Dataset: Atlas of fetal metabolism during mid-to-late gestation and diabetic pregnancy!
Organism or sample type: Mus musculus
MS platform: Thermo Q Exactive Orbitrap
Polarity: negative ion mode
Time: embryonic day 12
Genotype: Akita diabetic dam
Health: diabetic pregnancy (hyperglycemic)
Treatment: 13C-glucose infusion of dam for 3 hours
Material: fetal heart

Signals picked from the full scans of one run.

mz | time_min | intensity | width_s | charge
182.8970 | 0.32 | 6.4e4 | 14 | -
182.9466 | 0.32 | 4.0e4 | 34 | -
167.0526 | 0.55 | 2.8e4 | 31 | -
182.9764 | 0.55 | 2.4e4 | 24 | -
182.8983 | 0.61 | 5.8e4 | 14 | -
184.9865 | 0.77 | 3.7e4 | 20 | -
166.0755 | 0.83 | 3.3e4 | 31 | -
166.0463 | 1.06 | 3.0e4 | 34 | -
182.9352 | 1.11 | 1.1e5 | 48 | -
182.9873 | 1.11 | 7.8e4 | 20 | -
94.9917 | 1.11 | 1.5e4 | 14 | -
343.0629 | 1.17 | 1.9e4 | 71 | -
166.1116 | 1.17 | 1.4e4 | 27 | -
167.0526 | 1.22 | 2.9e4 | 24 | -
411.0888 | 1.22 | 1.1e4 | 51 | -
182.9310 | 1.28 | 3.9e4 | 13 | -
184.8930 | 1.28 | 2.4e4 | 24 | -
165.9963 | 1.28 | 2.1e4 | 20 | -
332.1735 | 1.39 | 2.3e5 | 20 | -
77.5894 | 1.43 | 2.6e5 | 11 | -
738.5070 | 1.43 | 2.3e5 | 14 | -
333.1364 | 1.48 | 2.7e5 | 11 | -
95.9502 | 1.52 | 2.8e5 | 19 | -
367.2308 | 1.52 | 2.7e5 | 14 | -
764.5212 | 1.52 | 2.5e5 | 19 | -
353.3060 | 1.52 | 2.4e5 | 19 | -
790.5246 | 1.52 | 1.9e5 | 27 | -
121.5720 | 1.52 | 1.9e5 | 16 | -
77.4768 | 1.57 | 2.8e5 | 22 | -
417.3220 | 1.57 | 2.8e5 | 27 | -
892.5678 | 1.57 | 2.5e5 | 22 | -
265.1794 | 1.57 | 2.5e5 | 22 | -
209.1176 | 1.66 | 2.9e5 | 25 | -
528.3084 | 1.66 | 2.8e5 | 17 | -
229.1804 | 1.66 | 2.6e5 | 11 | -
119.0489 | 1.66 | 2.6e5 | 14 | -
418.3170 | 1.66 | 2.5e5 | 27 | -
460.1600 | 1.70 | 2.8e5 | 17 | -
524.2978 | 1.70 | 2.7e5 | 14 | -
287.2223 | 1.70 | 2.4e5 | 16 | -
